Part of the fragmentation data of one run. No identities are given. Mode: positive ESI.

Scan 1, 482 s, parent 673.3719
<p m="101.0647" h="136"/>;<p m="107.0862" h="181"/>;<p m="163.0765" h="202"/>;<p m="163.1242" h="152"/>;<p m="166.1150" h="273"/>;<p m="177.0285" h="142"/>;<p m="235.1075" h="129"/>;<p m="250.1110" h="157"/>;<p m="251.2343" h="142"/>;<p m="261.1095" h="170"/>;<p m="282.2815" h="121"/>;<p m="289.1051" h="139"/>;<p m="319.2170" h="160"/>;<p m="365.0977" h="121"/>;<p m="374.1090" h="139"/>;<p m="383.2233" h="210"/>;<p m="405.1077" h="184"/>;<p m="407.2012" h="477"/>;<p m="408.1400" h="123"/>;<p m="433.2837" h="131"/>;<p m="448.2896" h="168"/>;<p m="470.3376" h="144"/>;<p m="487.1292" h="170"/>;<p m="543.2407" h="126"/>;<p m="564.3708" h="129"/>;<p m="593.3372" h="129"/>;<p m="597.4109" h="142"/>;<p m="617.2996" h="207"/>;<p m="655.4217" h="129"/>;<p m="656.4459" h="249"/>;<p m="670.4684" h="280"/>;<p m="670.5407" h="160"/>;<p m="670.9605" h="367"/>;<p m="671.3876" h="136"/>;<p m="671.4626" h="289"/>;<p m="673.3691" h="999"/>

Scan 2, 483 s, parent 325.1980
<p m="149.1243" h="87"/>;<p m="169.0912" h="105"/>;<p m="183.0292" h="65"/>;<p m="195.1039" h="82"/>;<p m="201.1293" h="57"/>;<p m="237.2123" h="91"/>;<p m="249.2221" h="31"/>;<p m="254.2531" h="63"/>;<p m="257.0662" h="74"/>;<p m="305.2139" h="22"/>;<p m="307.2198" h="55"/>;<p m="323.2567" h="38"/>;<p m="325.1977" h="999"/>

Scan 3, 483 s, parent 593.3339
<p m="109.0831" h="322"/>;<p m="157.0909" h="516"/>;<p m="163.1120" h="329"/>;<p m="175.0977" h="483"/>;<p m="181.0489" h="389"/>;<p m="187.1438" h="255"/>;<p m="196.1129" h="342"/>;<p m="227.1195" h="335"/>;<p m="244.2137" h="248"/>;<p m="250.1402" h="362"/>;<p m="258.0382" h="275"/>;<p m="260.1596" h="261"/>;<p m="262.2550" h="563"/>;<p m="263.1595" h="329"/>;<p m="265.1347" h="282"/>;<p m="277.2067" h="288"/>;<p m="287.1874" h="329"/>;<p m="299.2575" h="275"/>;<p m="300.2285" h="362"/>;<p m="311.2130" h="268"/>;<p m="321.2575" h="261"/>;<p m="351.2379" h="275"/>;<p m="355.2473" h="248"/>;<p m="367.2785" h="402"/>;<p m="385.2664" h="342"/>;<p m="410.2744" h="295"/>;<p m="431.3423" h="255"/>;<p m="481.0887" h="416"/>;<p m="536.3636" h="349"/>;<p m="541.4753" h="295"/>;<p m="560.3860" h="268"/>;<p m="573.4326" h="322"/>;<p m="574.4610" h="483"/>;<p m="590.4066" h="349"/>;<p m="591.4305" h="691"/>;<p m="593.3427" h="999"/>

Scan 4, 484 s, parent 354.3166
<p m="95.0159" h="364"/>;<p m="96.0911" h="350"/>;<p m="105.0693" h="663"/>;<p m="125.1201" h="157"/>;<p m="132.0837" h="442"/>;<p m="135.0892" h="357"/>;<p m="179.1096" h="371"/>;<p m="201.1451" h="278"/>;<p m="227.1975" h="271"/>;<p m="233.2189" h="385"/>;<p m="236.2470" h="414"/>;<p m="238.1922" h="86"/>;<p m="243.2127" h="143"/>;<p m="251.2424" h="250"/>;<p m="261.2294" h="278"/>;<p m="279.2311" h="985"/>;<p m="297.2779" h="185"/>;<p m="313.2681" h="271"/>;<p m="314.2879" h="235"/>;<p m="326.0739" h="364"/>;<p m="331.2880" h="371"/>;<p m="331.3151" h="128"/>;<p m="332.3315" h="93"/>;<p m="352.1664" h="200"/>;<p m="354.3197" h="999"/>

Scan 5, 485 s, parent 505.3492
<p m="109.1029" h="59"/>;<p m="134.0995" h="96"/>;<p m="163.1011" h="58"/>;<p m="186.1274" h="71"/>;<p m="194.0782" h="71"/>;<p m="205.1826" h="72"/>;<p m="209.1260" h="81"/>;<p m="251.2176" h="61"/>;<p m="263.2448" h="49"/>;<p m="299.1633" h="48"/>;<p m="315.2668" h="54"/>;<p m="377.2364" h="84"/>;<p m="388.3977" h="72"/>;<p m="455.3310" h="70"/>;<p m="460.3429" h="38"/>;<p m="461.3182" h="41"/>;<p m="462.3680" h="85"/>;<p m="464.3173" h="48"/>;<p m="471.3081" h="59"/>;<p m="489.4186" h="96"/>;<p m="500.5231" h="58"/>;<p m="503.1442" h="45"/>;<p m="503.3605" h="70"/>;<p m="505.3539" h="999"/>

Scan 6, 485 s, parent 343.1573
<p m="95.0835" h="109"/>;<p m="96.9280" h="27"/>;<p m="105.0332" h="142"/>;<p m="163.0767" h="999"/>;<p m="163.9877" h="47"/>;<p m="164.0812" h="52"/>;<p m="187.1486" h="60"/>;<p m="239.2348" h="81"/>;<p m="271.2116" h="54"/>;<p m="289.3083" h="36"/>;<p m="326.1516" h="76"/>;<p m="341.2105" h="65"/>;<p m="341.3228" h="84"/>

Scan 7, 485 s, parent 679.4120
<p m="101.0685" h="468"/>;<p m="101.0835" h="426"/>;<p m="117.0929" h="419"/>;<p m="156.0682" h="412"/>;<p m="158.0730" h="643"/>;<p m="189.1116" h="370"/>;<p m="201.0181" h="426"/>;<p m="229.0419" h="685"/>;<p m="239.0992" h="391"/>;<p m="277.1808" h="496"/>;<p m="281.2017" h="447"/>;<p m="285.0664" h="475"/>;<p m="291.2149" h="384"/>;<p m="292.2181" h="433"/>;<p m="293.2195" h="468"/>;<p m="311.2156" h="454"/>;<p m="325.2203" h="370"/>;<p m="337.0721" h="517"/>;<p m="337.1060" h="776"/>;<p m="349.2708" h="538"/>;<p m="353.1729" h="475"/>;<p m="360.1027" h="538"/>;<p m="361.2491" h="384"/>;<p m="365.0584" h="461"/>;<p m="365.1245" h="971"/>;<p m="366.1392" h="901"/>;<p m="409.2634" h="517"/>;<p m="471.3206" h="447"/>;<p m="493.2121" h="475"/>;<p m="517.2911" h="405"/>;<p m="597.9572" h="370"/>;<p m="623.3157" h="440"/>;<p m="624.3489" h="475"/>;<p m="676.9311" h="440"/>;<p m="677.4269" h="419"/>;<p m="677.5093" h="999"/>

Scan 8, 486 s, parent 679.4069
<p m="101.0109" h="59"/>;<p m="115.0621" h="55"/>;<p m="171.1173" h="54"/>;<p m="173.1325" h="71"/>;<p m="175.1450" h="54"/>;<p m="189.1094" h="63"/>;<p m="229.0383" h="93"/>;<p m="231.1054" h="60"/>;<p m="233.1646" h="54"/>;<p m="245.1938" h="55"/>;<p m="249.1386" h="54"/>;<p m="289.2152" h="79"/>;<p m="296.1832" h="68"/>;<p m="311.2720" h="61"/>;<p m="313.1790" h="61"/>;<p m="337.0947" h="97"/>;<p m="338.1447" h="59"/>;<p m="341.1529" h="80"/>;<p m="351.9268" h="75"/>;<p m="355.2684" h="65"/>;<p m="363.2699" h="96"/>;<p m="365.1315" h="233"/>;<p m="366.1407" h="65"/>;<p m="380.1374" h="60"/>;<p m="384.2941" h="59"/>;<p m="385.2518" h="58"/>;<p m="407.2575" h="63"/>;<p m="420.2013" h="58"/>;<p m="425.3273" h="60"/>;<p m="471.3000" h="55"/>;<p m="493.2047" h="72"/>;<p m="505.3544" h="67"/>;<p m="547.0754" h="55"/>;<p m="549.2719" h="102"/>;<p m="677.3915" h="55"/>;<p m="679.4009" h="999"/>

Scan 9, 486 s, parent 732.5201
<p m="107.0765" h="102"/>;<p m="115.0699" h="104"/>;<p m="163.1525" h="98"/>;<p m="179.1274" h="108"/>;<p m="187.1489" h="96"/>;<p m="191.1775" h="102"/>;<p m="207.1429" h="99"/>;<p m="243.2170" h="148"/>;<p m="265.1501" h="125"/>;<p m="269.2023" h="115"/>;<p m="283.2532" h="113"/>;<p m="304.2535" h="139"/>;<p m="311.2547" h="125"/>;<p m="317.2144" h="153"/>;<p m="317.2446" h="241"/>;<p m="337.1069" h="166"/>;<p m="337.2726" h="122"/>;<p m="353.2720" h="159"/>;<p m="487.3472" h="116"/>;<p m="531.4137" h="148"/>;<p m="573.3253" h="118"/>;<p m="573.4858" h="999"/>;<p m="574.3903" h="102"/>;<p m="574.4899" h="715"/>;<p m="575.5016" h="331"/>;<p m="589.4534" h="185"/>;<p m="589.4832" h="226"/>;<p m="590.4865" h="102"/>;<p m="591.4548" h="121"/>;<p m="595.3480" h="99"/>;<p m="713.4626" h="101"/>;<p m="714.4053" h="124"/>;<p m="714.5020" h="973"/>;<p m="715.5094" h="474"/>;<p m="716.4971" h="110"/>;<p m="730.4257" h="173"/>

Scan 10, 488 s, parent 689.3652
<p m="99.0851" h="97"/>;<p m="163.1445" h="69"/>;<p m="169.0153" h="89"/>;<p m="175.1382" h="137"/>;<p m="209.1401" h="73"/>;<p m="226.0882" h="68"/>;<p m="229.1990" h="103"/>;<p m="234.1732" h="72"/>;<p m="253.0610" h="80"/>;<p m="271.0723" h="80"/>;<p m="277.2109" h="87"/>;<p m="283.1982" h="69"/>;<p m="293.1238" h="105"/>;<p m="294.1450" h="81"/>;<p m="327.1953" h="69"/>;<p m="327.2791" h="82"/>;<p m="353.2630" h="68"/>;<p m="365.1066" h="88"/>;<p m="411.3788" h="100"/>;<p m="413.2106" h="108"/>;<p m="423.2054" h="76"/>;<p m="425.1494" h="85"/>;<p m="439.2756" h="77"/>;<p m="479.1838" h="88"/>;<p m="479.2673" h="242"/>;<p m="497.2668" h="126"/>;<p m="498.2363" h="80"/>;<p m="505.2808" h="93"/>;<p m="615.4734" h="68"/>;<p m="633.2688" h="104"/>;<p m="686.4589" h="85"/>;<p m="686.5029" h="68"/>;<p m="687.4078" h="91"/>;<p m="687.4421" h="151"/>;<p m="687.5085" h="123"/>;<p m="689.3627" h="999"/>

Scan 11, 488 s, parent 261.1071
<p m="260.2532" h="222"/>;<p m="261.0225" h="100"/>;<p m="261.0677" h="282"/>;<p m="261.1022" h="999"/>;<p m="261.3120" h="33"/>

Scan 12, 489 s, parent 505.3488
<p m="95.0845" h="67"/>;<p m="155.0865" h="55"/>;<p m="172.9751" h="55"/>;<p m="178.0749" h="44"/>;<p m="181.0478" h="22"/>;<p m="188.0462" h="18"/>;<p m="189.1346" h="59"/>;<p m="211.1245" h="54"/>;<p m="214.1526" h="82"/>;<p m="235.1976" h="32"/>;<p m="238.1760" h="52"/>;<p m="249.0774" h="51"/>;<p m="310.2641" h="50"/>;<p m="384.2744" h="40"/>;<p m="389.2347" h="45"/>;<p m="443.3758" h="32"/>;<p m="448.3824" h="73"/>;<p m="451.3661" h="38"/>;<p m="461.2926" h="28"/>;<p m="463.2472" h="55"/>;<p m="463.3472" h="30"/>;<p m="464.2908" h="31"/>;<p m="464.3764" h="37"/>;<p m="467.3059" h="38"/>;<p m="481.3450" h="42"/>;<p m="482.3838" h="33"/>;<p m="485.0534" h="31"/>;<p m="486.3708" h="29"/>;<p m="497.0777" h="13"/>;<p m="502.3889" h="26"/>;<p m="502.4924" h="34"/>;<p m="503.3195" h="83"/>;<p m="503.3749" h="57"/>;<p m="503.4120" h="51"/>;<p m="505.3483" h="999"/>

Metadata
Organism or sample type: Homo sapiens
Mass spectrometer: maXis
Extract: 80% methanol
Method: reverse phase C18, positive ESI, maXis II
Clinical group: deceased
Treatment: decomposition of donor body outdoors
Material: skin swab
Dataset: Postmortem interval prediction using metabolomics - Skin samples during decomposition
